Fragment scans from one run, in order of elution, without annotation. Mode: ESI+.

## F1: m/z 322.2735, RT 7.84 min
322.2738: 100
290.2474: 16
290.2160: 1
276.1663: 1
198.1491: 6
138.1278: 21
131.1622: 1
130.1587: 2

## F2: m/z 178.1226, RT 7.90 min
178.1226: 100
119.0492: 44
91.0543: 12
88.0217: 1

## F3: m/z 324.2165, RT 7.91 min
289.1790: 14
271.1686: 2
233.1171: 4
231.1384: 5
213.1277: 1
203.1429: 3
175.0759: 2
155.1068: 3
153.0909: 1
151.0754: 100
137.0961: 5
127.1119: 3
113.0961: 1
109.1012: 91
109.0648: 46
97.0650: 1
95.0492: 4

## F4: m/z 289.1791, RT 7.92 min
289.1790: 24
271.1682: 5
243.1744: 3
243.1381: 3
233.1178: 6
231.1392: 5
220.9350: 6
203.1434: 5
187.1485: 7
185.1325: 4
175.0755: 8
173.0959: 3
171.1167: 3
169.1010: 3
166.0973: 4
159.1167: 3
151.0755: 100
147.0805: 3
145.1015: 9
137.0961: 5
133.1012: 4
124.0869: 3
119.0852: 3
109.1012: 19
109.0649: 42
95.0857: 4
95.0491: 15
90.9767: 20

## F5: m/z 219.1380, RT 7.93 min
219.1382: 39
211.1114: 2
201.1275: 3
201.0909: 2
191.1427: 2
191.1061: 7
190.9605: 2
177.0910: 52
173.1322: 6
173.0965: 2
172.9526: 5
163.0752: 8
161.0963: 3
159.1169: 100
159.0808: 7
157.1223: 16
149.0583: 2
145.1012: 6
133.1011: 2
131.0855: 12
123.0805: 2
121.0645: 13
119.0852: 2
117.0698: 21
109.0646: 3
105.0698: 9
95.0854: 2
91.0542: 3

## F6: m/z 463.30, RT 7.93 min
447.3461: 3
386.2154: 3
374.3013: 2
326.1953: 10
294.1694: 16
256.1901: 3
238.1803: 10
224.1647: 100
206.1538: 24
197.0807: 3
195.1389: 2
169.1008: 2
164.1063: 2
159.1167: 2
157.1014: 2
147.1167: 3
145.1007: 3
133.1014: 2
131.0855: 3
121.1009: 3
121.0649: 12
119.0855: 3
109.1011: 2
105.0696: 2
95.0855: 4
93.0700: 4
85.0649: 2
81.0700: 3

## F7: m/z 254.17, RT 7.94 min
236.1697: 2
222.1210: 6
219.1382: 100
208.1412: 6
198.0842: 2
191.1060: 2
177.0912: 38
176.1161: 1
161.1326: 1
160.1204: 1
159.1170: 76
121.0647: 4
119.0854: 1
117.0698: 4
107.0854: 1
106.0729: 1
95.0855: 1

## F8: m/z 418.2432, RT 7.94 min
377.1945: 2
337.1979: 1
326.1952: 5
321.1880: 1
294.1695: 12
256.1888: 1
238.1801: 10
224.1647: 100
206.1540: 38
203.0281: 1
195.1375: 5
175.0753: 1
171.1161: 2
164.1066: 4
105.0698: 1
103.0392: 2

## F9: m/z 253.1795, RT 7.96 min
253.1785: 12
235.1692: 37
217.1588: 51
199.1481: 55
187.1482: 17
177.1273: 17
175.1481: 11
175.1119: 14
173.1325: 87
171.1169: 14
161.1322: 13
161.0962: 24
159.1169: 100
157.1012: 39
147.1168: 28
145.1012: 13
143.0855: 25
135.1167: 11
133.1011: 32
131.0856: 14
121.1012: 19
119.0855: 34
107.0855: 16
105.0699: 18
95.0855: 17
93.0700: 11
85.0649: 20
81.0701: 10

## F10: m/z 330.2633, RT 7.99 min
289.1409: 13
253.1799: 34
235.1692: 100
217.1588: 92
199.1479: 63
187.1477: 21
177.1272: 19
175.1481: 7
175.1119: 12
173.1324: 54
171.1170: 7
165.1138: 14
161.1328: 14
161.0962: 20
159.1168: 83
157.1014: 26
147.1167: 16
145.1015: 7
143.0855: 14
133.1012: 19
124.0869: 16
121.1012: 14
119.0854: 22
107.0855: 15
105.0699: 7
95.0855: 15
93.0703: 13
81.0700: 7

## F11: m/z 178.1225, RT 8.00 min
178.1226: 100
119.0491: 42
94.0652: 3
91.0542: 12
88.0215: 1

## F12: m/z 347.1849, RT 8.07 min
347.1836: 100
329.2110: 10
329.1739: 16
301.1799: 11
291.1221: 18
287.1653: 7
283.1695: 10
269.1536: 3
255.1737: 4
205.1230: 7
199.1118: 4
183.1175: 4
175.1123: 4
171.1167: 7
149.0966: 3
147.1170: 8
145.1007: 4
135.0805: 3
133.1012: 3
131.0856: 4
121.1010: 7
119.0856: 8
109.1013: 4
107.0855: 4
105.0699: 7
95.0855: 8
93.0702: 4
81.0702: 3

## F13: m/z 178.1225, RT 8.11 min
178.1226: 100
119.0491: 42
91.0542: 12
88.0217: 1

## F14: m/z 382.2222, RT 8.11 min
365.1962: 54
365.1514: 2
347.1855: 100
341.1739: 3
329.1740: 6
319.1898: 19
301.1792: 25
291.1949: 19
283.1679: 7
273.1844: 20
263.1273: 2
255.1746: 5
245.1899: 4
245.1168: 4
217.1227: 7
213.1633: 2
195.1383: 9
193.1226: 4
191.1066: 2
189.0910: 3
161.1329: 6
147.1169: 7
139.0752: 7
133.1012: 3
125.0597: 8
121.1009: 2
119.0854: 3
81.0701: 4

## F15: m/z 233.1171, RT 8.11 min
233.1172: 51
215.1444: 1
215.1071: 1
205.1222: 18
187.1476: 4
187.1114: 1
177.0910: 30
173.1320: 4
173.0961: 100
159.1173: 3
159.0805: 2
155.0855: 6
149.0595: 4
145.1012: 30
133.1009: 1
131.0854: 3
121.0649: 3
119.0854: 3
117.0697: 8
107.0852: 1
105.0699: 1
95.0854: 1

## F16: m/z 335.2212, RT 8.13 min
335.2208: 78
317.2100: 100
317.1735: 16
305.2106: 51
299.1997: 50
281.1896: 16
271.1693: 12
253.1948: 14
243.1380: 34
219.1385: 29
217.1232: 20
215.1437: 16
205.1226: 30
201.1271: 12
199.1484: 18
187.1475: 17
185.1327: 13
173.1326: 29
171.1169: 21
167.0702: 16
159.1172: 24
133.1009: 17
121.1012: 11
119.0857: 17
109.1011: 13
107.0856: 17
95.0855: 24
81.0700: 22

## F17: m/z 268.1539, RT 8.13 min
268.1558: 5
251.1279: 6
250.1784: 4
233.1172: 100
205.1224: 25
191.1063: 9
177.0912: 13
173.0961: 32
145.1012: 15
117.0702: 2

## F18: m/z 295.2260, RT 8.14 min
295.2256: 100
277.2156: 81
259.2046: 4
221.1535: 4
185.1319: 4
179.1428: 8
175.1115: 4
163.1116: 9
161.1325: 8
159.1161: 4
151.1117: 24
147.1165: 7
137.0958: 7
135.1165: 7
133.1007: 10
123.0804: 4
121.1009: 12
119.0855: 10
109.1011: 12
107.0856: 13
105.0698: 9
99.0805: 17
95.0856: 16
95.0489: 8
93.0699: 18
91.0541: 7
81.0701: 16
79.0543: 9

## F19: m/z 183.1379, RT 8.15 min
183.1379: 4
165.1274: 3
151.1118: 23
135.1166: 1
133.1011: 57
125.0961: 76
123.1168: 6
123.0804: 1
109.1012: 2
109.0648: 1
107.0855: 5
105.0699: 8
95.0855: 3
95.0491: 2
93.0699: 100
91.0542: 7
85.0648: 2
81.0700: 4

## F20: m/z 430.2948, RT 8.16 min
430.2953: 100
412.2850: 6
394.2760: 4
159.1169: 5
151.0519: 10
147.1168: 4
145.1013: 7
126.0914: 6
124.0759: 8
121.1012: 5
121.0646: 9
119.0854: 6
112.0757: 58
109.1012: 8
109.0649: 12
108.0807: 4
107.0854: 10
105.0699: 6
97.0647: 4
96.0808: 69
95.0853: 5
95.0491: 10
95.0074: 9
94.0651: 5
93.0700: 9
93.0102: 17
81.0700: 6
81.0336: 8

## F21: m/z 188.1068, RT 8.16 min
188.1069: 10
160.1121: 100
145.0886: 9
144.0808: 2
132.0807: 1
131.0729: 2
130.0650: 1
118.0651: 11

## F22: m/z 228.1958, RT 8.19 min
228.1959: 14
211.1693: 9
210.1847: 5
193.1588: 33
175.1482: 74
163.9401: 4
151.1483: 11
149.1326: 7
147.1165: 12
141.0909: 4
137.0962: 8
135.1168: 6
133.1010: 23
123.1169: 8
121.1013: 6
119.0857: 15
111.0804: 11
109.1013: 64
107.0854: 7
105.0700: 6
97.1012: 27
97.0649: 9
95.0856: 100
93.0698: 11
85.0648: 4
83.0857: 34
81.0701: 36
79.0544: 5

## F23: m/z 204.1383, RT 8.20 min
204.1382: 20
172.1122: 100
157.0888: 10
148.0757: 2
144.0808: 4
143.0730: 4
131.0731: 1
130.0651: 12
122.0600: 10
118.0652: 2
117.0576: 3
105.0340: 1
83.0860: 1
79.0550: 1

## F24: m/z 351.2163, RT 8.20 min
351.2152: 100
333.2064: 25
333.1684: 14
315.1945: 48
305.2107: 20
297.1851: 11
287.2003: 39
287.1648: 10
273.1842: 13
269.1891: 11
203.1435: 10
195.1380: 15
189.0910: 10
171.1167: 12
161.1328: 13
159.1172: 14
157.1014: 10
145.1012: 18
135.1168: 17
133.1014: 14
121.1009: 10
119.0858: 17
109.1014: 10
107.0855: 15
95.0856: 24
93.0701: 11
90.9768: 10
81.0701: 15

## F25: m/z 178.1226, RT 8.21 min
178.1227: 100
119.0492: 42
108.0809: 1
91.0543: 13
88.0216: 1

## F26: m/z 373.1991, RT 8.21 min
373.1986: 100
355.1901: 8
355.1510: 4
341.1350: 2
332.1476: 3
327.1955: 3
185.0953: 3
145.1011: 2
133.9547: 2
127.0165: 2
107.0853: 3
95.0856: 2
83.0491: 2

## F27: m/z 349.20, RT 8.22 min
349.1993: 100
331.1898: 25
317.1724: 5
313.1795: 17
303.1935: 10
303.1597: 6
285.1849: 23
271.1704: 5
203.1073: 6
197.1323: 10
187.1489: 4
187.1120: 5
183.1172: 4
173.1327: 6
171.1167: 4
159.1171: 6
157.1013: 12
147.1172: 11
145.1011: 6
133.1013: 13
123.1168: 5
121.1009: 12
119.0857: 6
109.1015: 5
109.0650: 12
107.0852: 10
105.0700: 6
81.0700: 5

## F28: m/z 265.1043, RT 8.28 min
265.1044: 100
260.1162: 2
247.1695: 2
247.1304: 1
242.1058: 8
237.1010: 47
219.0905: 92
205.1230: 1
201.0794: 7
183.0696: 2
173.1323: 2
159.1170: 2
145.1011: 2
121.1013: 2
93.0697: 1

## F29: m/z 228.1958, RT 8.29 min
228.1957: 17
211.1690: 9
193.1587: 33
175.1481: 76
151.1481: 9
149.1326: 6
147.1168: 13
137.0961: 9
135.1169: 6
133.1010: 23
123.1166: 10
123.0803: 5
121.1010: 5
119.0855: 17
111.0803: 11
109.1012: 56
107.0857: 7
105.0699: 7
97.1012: 27
97.0648: 9
95.0855: 100
93.0698: 12
91.0544: 5
90.9766: 8
85.0648: 5
84.9598: 5
83.0856: 36
81.0700: 38

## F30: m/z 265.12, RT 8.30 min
260.1161: 3
247.1701: 4
247.1336: 2
242.1062: 11
237.1010: 46
219.1745: 1
219.1366: 2
219.0905: 100
205.1225: 2
201.0795: 8
193.0835: 1
187.1126: 1
183.0691: 2
173.1320: 1
159.1171: 1
149.0959: 1
133.1016: 2
131.0853: 2
121.1012: 1
119.0857: 2
107.0857: 2
105.0700: 1
95.0855: 3
81.0701: 1

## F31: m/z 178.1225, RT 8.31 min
178.1226: 100
119.0492: 44
91.0543: 12
88.0218: 1

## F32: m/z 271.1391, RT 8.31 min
271.1378: 4
248.1235: 100
230.1129: 14
225.1077: 6
223.0921: 2
211.1113: 1
207.0969: 2
165.0503: 2
125.0961: 2
109.1010: 2
97.1012: 16
81.0700: 1

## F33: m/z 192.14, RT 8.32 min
192.1382: 100
174.1357: 4
134.1045: 4
133.1011: 1
133.0648: 8
132.0890: 1
128.0192: 14
119.0492: 100
110.0087: 2
109.0647: 2
105.0697: 3
100.0757: 6
100.0244: 1
91.0542: 3

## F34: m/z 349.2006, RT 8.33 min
349.1976: 100
331.1894: 21
331.1546: 4
317.1732: 5
313.1804: 19
303.1946: 11
285.1847: 16
271.1699: 5
243.1748: 5
197.1330: 5
185.1318: 4
183.1170: 5
175.1121: 5
173.1327: 10
173.0962: 6
171.1171: 10
159.1167: 5
157.1019: 5
151.0754: 4
147.0807: 5
145.1015: 6
143.0857: 5
135.0802: 4
133.1010: 6
119.0856: 6
109.1013: 6
107.0856: 4
81.0702: 5

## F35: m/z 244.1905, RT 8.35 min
244.1868: 2
213.1485: 2
212.1646: 100
195.1382: 2
194.1536: 5
184.1698: 5
177.1275: 4
167.1431: 13
166.1591: 19
159.1170: 5
149.1325: 26
135.1168: 2
121.1011: 4
114.0912: 1
111.0805: 3
109.1013: 3
107.0857: 5
100.0755: 1
97.1013: 1
97.0649: 5
95.0855: 4
93.0700: 6
83.0857: 8
81.0701: 6
79.0543: 1

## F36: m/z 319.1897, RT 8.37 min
319.1880: 100
301.2163: 16
301.1797: 22
301.1434: 12
287.1267: 17
273.1843: 16
263.1553: 14
259.1328: 10
255.1745: 15
245.1537: 13
227.1430: 11
217.1224: 7
213.1278: 7
203.1432: 19
201.1278: 17
199.1114: 6
185.1325: 20
173.1324: 7
159.1168: 14
157.1014: 13
145.1014: 12
135.0801: 7
119.0857: 13
109.1015: 11
107.0856: 12
105.0698: 6
95.0855: 19
81.0703: 6

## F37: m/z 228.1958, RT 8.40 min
228.1968: 19
211.1687: 12
193.1581: 29
187.0027: 8
186.9570: 7
181.9511: 7
177.0188: 6
175.1479: 62
163.9402: 25
159.0083: 8
147.1170: 13
137.0965: 6
133.1015: 16
128.9507: 7
121.1015: 4
119.0858: 7
111.0802: 5
109.1011: 51
107.0859: 6
105.9348: 5
97.9914: 4
97.1015: 19
97.0648: 5
95.0855: 100
93.0702: 14
86.0968: 6
83.0857: 30
81.0700: 35

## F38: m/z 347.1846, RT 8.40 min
347.1832: 100
329.2075: 5
329.1737: 13
311.1641: 5
301.1791: 10
283.1695: 8
269.1528: 9
255.1734: 8
241.1578: 3
197.1332: 3
189.0905: 3
185.1320: 3
173.1328: 4
171.1166: 3
165.1277: 3
165.0547: 9
145.1012: 7
139.0756: 3
137.0602: 3
133.1015: 3
121.0647: 3
119.0854: 10
107.0859: 3
95.0855: 4
93.0699: 3
83.0493: 3
81.0701: 4
80.9481: 4

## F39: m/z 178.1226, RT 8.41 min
178.1227: 100
119.0492: 43
91.0543: 13
88.0217: 1

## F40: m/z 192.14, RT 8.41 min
192.1382: 98
146.0596: 2
146.0301: 1
133.0651: 8
128.0193: 18
119.0492: 100
110.0088: 3
109.0647: 3
105.0699: 1
100.0756: 6
100.0244: 2
91.0544: 1
82.0141: 1

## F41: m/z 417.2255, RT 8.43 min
417.2283: 100
399.2151: 8
385.1998: 5
339.1965: 6
259.7422: 5
197.1326: 6
159.1173: 6
153.0915: 4
145.1021: 6
134.1475: 4
133.1012: 6
121.1012: 7
119.0858: 6
109.1012: 7
109.0645: 5
105.0697: 5
95.0854: 6
93.0702: 6
81.0701: 9

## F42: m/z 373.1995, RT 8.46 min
373.1982: 100
355.1895: 5
309.1850: 3
225.1290: 3
183.1163: 2
171.1167: 3
147.1175: 3
133.1014: 3
107.0853: 3
105.0698: 4
95.0853: 3
93.0698: 3
79.1097: 2

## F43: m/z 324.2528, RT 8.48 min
324.2527: 62
307.1888: 8
307.1536: 4
306.2422: 20
289.1801: 6
288.2326: 6
279.0929: 19
207.1747: 21
172.1330: 14
154.1225: 20
145.1858: 3
124.1123: 4
116.9277: 4
109.1013: 5
100.0757: 100
98.0967: 6
97.0646: 4
95.0852: 5
94.0659: 4
87.0441: 5
81.0698: 4
76.0076: 3

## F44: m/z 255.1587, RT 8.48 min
255.1592: 9
237.1473: 2
219.1387: 1
199.0958: 1
195.1379: 100
193.1581: 3
191.1429: 4
177.1274: 1
175.1481: 2
167.1431: 7
153.0909: 2
151.1482: 10
151.1116: 1
149.1325: 10
139.0753: 10
137.0960: 6
135.1167: 2
135.0804: 3
125.0962: 4
123.1167: 2
123.0806: 2
121.1012: 1
111.0802: 2
109.1012: 14
107.0856: 3
95.0856: 4
93.0698: 2
83.0857: 2

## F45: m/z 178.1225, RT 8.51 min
178.1227: 100
119.0492: 42
91.0543: 13
88.0216: 1

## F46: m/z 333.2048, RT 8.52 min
333.2040: 100
315.1945: 17
315.1569: 5
297.1843: 7
287.1996: 13
287.1445: 6
269.1880: 4
259.1687: 5
199.1114: 4
197.1333: 4
189.0922: 4
187.1115: 4
185.1318: 6
173.1317: 5
173.0960: 5
171.1170: 5
163.1125: 4
157.1011: 5
149.0596: 5
145.1010: 4
133.1012: 4
121.1014: 6
119.0856: 4
109.1015: 6
107.0855: 6
95.0855: 15
83.0495: 4
81.0699: 7

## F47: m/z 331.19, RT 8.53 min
331.1887: 100
327.7235: 4
313.2134: 7
313.1789: 24
313.1455: 5
295.1708: 6
285.1838: 9
271.1685: 7
271.1339: 4
219.0995: 5
217.1239: 5
211.1125: 7
193.1189: 4
185.1329: 6
173.1331: 6
159.0811: 4
147.1169: 5
145.1014: 6
143.0857: 4
121.1014: 6
119.0855: 9
85.0652: 4
81.0700: 4

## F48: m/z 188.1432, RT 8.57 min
188.1434: 100
173.1200: 2
160.1123: 1
159.1043: 3
158.0966: 3
146.0965: 19
145.0885: 3
144.0808: 2
132.0808: 16
131.0729: 1
130.0653: 1
118.0651: 1
117.0572: 1
106.0651: 1
95.0856: 1

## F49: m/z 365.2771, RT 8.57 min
365.2772: 100
347.1858: 1
329.2116: 1
329.1755: 1
321.2870: 1
307.2714: 51
301.2144: 1
301.1795: 2
262.2140: 42
259.1700: 1
240.2321: 25
171.1168: 1
161.1323: 2
159.1167: 1
157.1005: 1
133.1010: 1
131.0856: 1
126.0525: 37
123.0798: 1
109.1011: 1
109.0646: 1
107.0857: 1
95.0851: 1
81.0701: 1

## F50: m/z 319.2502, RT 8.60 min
301.2148: 4
301.1789: 5
283.2060: 1
283.1682: 1
273.1851: 4
255.1745: 1
227.1427: 1
219.1875: 100
215.1441: 1
203.1423: 1
199.1473: 2
185.1324: 1
171.1166: 2
163.1115: 2
161.1338: 1
159.1168: 2
157.1013: 2
147.1168: 2
145.1011: 2
135.1172: 2
133.1010: 4
119.0856: 2
109.1011: 5
109.0649: 2
107.0854: 4
101.0710: 52
95.0857: 4
93.0696: 1

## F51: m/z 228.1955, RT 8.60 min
228.1961: 100
211.1690: 10
210.2222: 10
196.1695: 22
187.0025: 3
181.9511: 2
179.1427: 11
178.1595: 5
175.1484: 3
163.9647: 3
163.9406: 6
161.1327: 23
159.0081: 5
135.1167: 8
133.1010: 14
128.9508: 2
121.1012: 2
119.0856: 12
109.1012: 9
107.0854: 3
105.0699: 6
97.0648: 7
95.0856: 40
93.0699: 6
91.0542: 2
83.0858: 5
81.0701: 31
79.0544: 6

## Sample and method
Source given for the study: environmental samples
Instrument: Q Exactive
Study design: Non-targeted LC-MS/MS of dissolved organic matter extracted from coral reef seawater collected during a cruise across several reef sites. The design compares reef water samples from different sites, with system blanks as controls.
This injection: setting: coral reef; extract: PPL solid phase extraction; material: coral reef seawater dissolved organic matter
Study: Coral Reef DOM - HRAMP
